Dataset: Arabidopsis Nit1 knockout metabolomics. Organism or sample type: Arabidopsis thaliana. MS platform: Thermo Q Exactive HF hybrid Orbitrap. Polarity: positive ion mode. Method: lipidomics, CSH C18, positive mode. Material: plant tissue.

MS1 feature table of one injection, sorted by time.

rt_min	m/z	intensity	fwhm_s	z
3.76	879.501	2.7e6	2	1
3.76	389.135	2.2e6	2	1
3.76	726.508	2.1e6	3	1
3.76	860.602	2.0e6	3	1
3.76	613.426	1.6e6	2	1
3.76	567.421	1.4e6	3	-
3.76	667.432	9.7e5	2	1
3.76	816.539	9.6e5	4	1
3.76	757.551	9.5e5	3	1
3.76	519.405	7.5e5	2	1
3.76	404.374	6.5e5	3	-
3.76	242.121	5.5e5	35	-
3.76	209.081	5.2e5	2	-
3.76	646.444	5.0e5	2	-
3.77	337.274	2.5e6	2	1
3.77	306.279	1.8e6	3	1
3.77	784.513	1.4e6	3	1
3.77	722.514	8.6e5	2	1
3.77	595.473	7.4e5	3	1
3.78	776.523	1.0e6	5	-
3.78	820.523	9.5e5	3	1
3.78	408.773	5.2e5	4	2
3.78	383.368	3.7e6	3	1
3.78	580.458	3.3e6	3	1
3.78	404.778	1.7e6	4	2
3.78	214.102	1.1e6	5	-
3.78	232.120	1.1e6	39	-
3.78	233.112	5.0e5	3	-
3.79	559.437	2.1e6	3	1
3.79	766.549	1.4e6	3	1
3.80	585.412	2.1e6	3	1
3.80	506.421	1.2e6	7	1
3.80	300.145	1.1e6	203	-
3.80	759.446	1.0e6	2	1
3.80	836.530	9.1e5	2	1
3.80	559.473	8.2e5	2	1
3.80	734.499	7.8e5	3	1
3.80	796.550	7.2e5	3	1
3.80	545.457	6.1e5	3	1
3.81	782.498	2.7e6	3	1
3.81	957.556	7.5e5	2	1
3.81	159.011	5.1e5	24	-
3.81	615.369	4.2e6	3	1
3.81	464.374	3.2e6	5	1
3.81	702.474	2.1e6	3	1
3.81	301.141	2.0e6	4	1
3.81	660.427	1.1e6	3	1
3.81	413.267	1.0e6	4	1
3.81	716.490	6.2e5	2	1
3.81	770.534	5.7e5	3	1
3.81	804.480	5.5e5	2	1
3.82	441.298	2.2e6	4	1
3.82	760.514	5.3e5	4	1
3.83	774.505	5.0e6	3	1
3.83	597.414	6.8e5	2	1
3.83	804.540	1.7e6	3	1
3.83	163.133	1.6e6	78	-
3.83	188.127	1.3e6	3	-
3.83	884.557	1.1e6	2	1
3.83	188.133	8.9e5	2	-
3.83	592.458	7.4e5	2	1
3.83	188.378	5.7e5	3	-
3.83	233.385	5.4e5	2	-
3.84	956.632	1.2e6	2	1
3.84	131.163	1.1e6	19	-
3.84	710.478	9.6e5	3	-
3.84	816.578	7.3e5	2	1
3.84	840.536	5.0e5	3	-
3.84	209.081	4.8e5	2	-
3.85	798.566	6.8e5	2	-
3.85	832.524	6.6e5	2	-
3.85	232.146	6.3e5	3	-
3.86	791.541	4.4e6	4	-
3.86	730.501	2.4e6	4	-
3.86	830.555	1.8e6	2	-
3.86	826.597	1.8e6	2	-
3.87	515.374	1.2e6	3	-
3.88	146.360	5.1e6	3	-
3.88	146.364	4.1e6	2	-
3.88	337.274	3.7e6	3	-
3.88	461.327	2.1e6	2	-
3.88	146.611	2.1e6	2	-
3.88	215.180	2.1e6	2	-
3.88	475.342	1.9e6	3	-
3.88	489.357	1.8e6	2	-
3.88	834.613	1.7e6	2	-
3.88	128.062	1.7e6	2	-
3.88	131.086	1.6e6	2	-
3.88	790.556	1.6e6	5	-
3.88	191.882	6.0e5	2	-
3.88	602.477	4.5e6	2	1
3.88	233.190	4.2e6	2	-
3.88	309.243	3.5e6	2	-
3.88	305.211	2.2e6	2	-
3.88	469.280	2.2e6	2	-
3.88	146.614	1.4e6	2	-
3.88	129.070	1.1e6	2	-
3.88	731.502	1.1e6	3	-
3.88	261.222	9.8e5	3	-
3.89	353.269	1.9e6	2	-
3.89	501.359	7.7e5	2	-
3.90	333.243	2.5e6	4	-
3.90	786.527	2.0e6	2	-
3.91	184.074	3.2e6	2	-
3.91	778.146	2.7e6	1	-
3.91	195.138	1.8e6	3	-
3.92	195.133	2.5e6	3	-
3.93	775.537	2.3e6	3	-
3.94	238.900	4.8e6	3	-
3.94	595.473	4.5e6	3	1
3.94	238.908	2.9e6	3	-
3.94	710.477	2.3e6	3	1
3.95	826.596	3.4e6	3	1
3.96	822.566	4.0e6	3	1
3.96	982.647	2.3e6	3	-
3.96	420.320	1.2e6	7	-
3.97	411.786	2.4e6	2	2
3.97	208.631	1.6e6	3	-
3.97	591.499	1.4e6	3	1
3.97	413.802	1.1e6	4	-
3.97	232.120	9.0e5	3	-
3.97	208.882	8.8e5	2	-
3.97	630.510	7.8e5	5	1
3.97	159.011	5.2e5	5	-
3.97	752.532	3.5e6	3	1
3.97	792.526	1.1e6	3	-
3.97	208.638	9.7e5	3	-
3.97	507.273	8.2e5	2	-
3.97	391.225	5.2e5	2	-
3.98	489.262	8.5e5	2	-
3.98	571.225	6.0e5	2	-
3.99	142.865	4.1e6	3	-
3.99	190.130	4.1e6	3	-
3.99	142.869	2.9e6	3	-
3.99	190.376	2.5e6	3	-
3.99	311.259	1.7e6	2	-
3.99	415.225	1.7e6	3	1
3.99	830.593	1.7e6	3	1
3.99	190.381	1.7e6	3	-
3.99	143.116	1.6e6	3	-
3.99	185.868	1.4e6	3	-
3.99	465.262	1.4e6	3	-
3.99	433.332	1.3e6	6	-
3.99	143.120	1.1e6	3	-
3.99	185.873	9.6e5	3	-
3.99	447.252	8.1e5	2	-
3.99	190.627	5.9e5	3	-
3.99	186.119	5.1e5	3	-
4.00	725.476	1.2e6	4	-
4.00	765.473	3.0e6	6	1
4.00	787.523	1.8e6	4	-
4.01	212.633	6.7e5	3	-
4.01	537.416	5.7e5	4	-
4.02	424.794	3.4e6	3	2
4.02	366.374	3.4e6	2	1
4.02	429.373	6.5e5	2	-
4.02	143.373	6.2e5	3	-
4.02	919.558	6.1e5	2	-
4.02	434.335	5.0e5	2	-
4.03	860.558	5.2e6	4	1
4.03	772.549	2.1e6	2	1
4.03	764.018	2.0e6	2	1
4.03	853.555	2.0e6	4	-
4.03	615.369	2.0e6	2	1
4.03	184.120	1.7e6	2	-
4.03	576.498	1.3e6	2	-
4.03	184.125	1.2e6	2	-
4.03	184.371	7.8e5	2	-
4.03	338.342	7.4e5	7	-
4.03	714.514	7.0e5	3	-
4.03	341.306	6.8e5	3	-
4.03	143.369	6.7e5	3	-
4.03	788.588	6.3e5	2	-
4.03	602.479	5.4e5	6	-
4.03	184.376	5.4e5	2	-
4.04	599.504	4.7e6	3	1
4.04	392.779	4.5e6	3	2
4.04	942.616	3.0e6	2	1
4.04	859.535	2.0e6	2	-
4.04	750.507	1.9e6	2	1
4.04	907.523	1.4e6	3	1
4.04	758.472	5.5e5	2	-
4.04	876.561	5.3e6	2	1
4.04	792.562	2.3e6	5	-
4.04	806.539	9.7e5	2	-
4.04	816.541	6.6e5	2	-
4.04	802.596	6.4e5	1	-
4.05	855.500	1.2e6	4	1
4.05	390.763	6.0e5	3	2
4.05	947.572	5.7e5	2	-
4.05	824.541	5.7e5	3	1
4.05	182.128	5.7e5	2	-
4.05	478.390	5.0e5	7	-
4.06	280.163	4.8e6	16	-
4.06	199.189	1.9e6	20	-
4.06	410.779	1.6e6	3	2
4.06	219.048	6.5e5	8	-
4.07	909.557	5.1e6	3	1
4.07	904.601	4.9e6	3	1
4.07	599.468	1.4e6	3	1
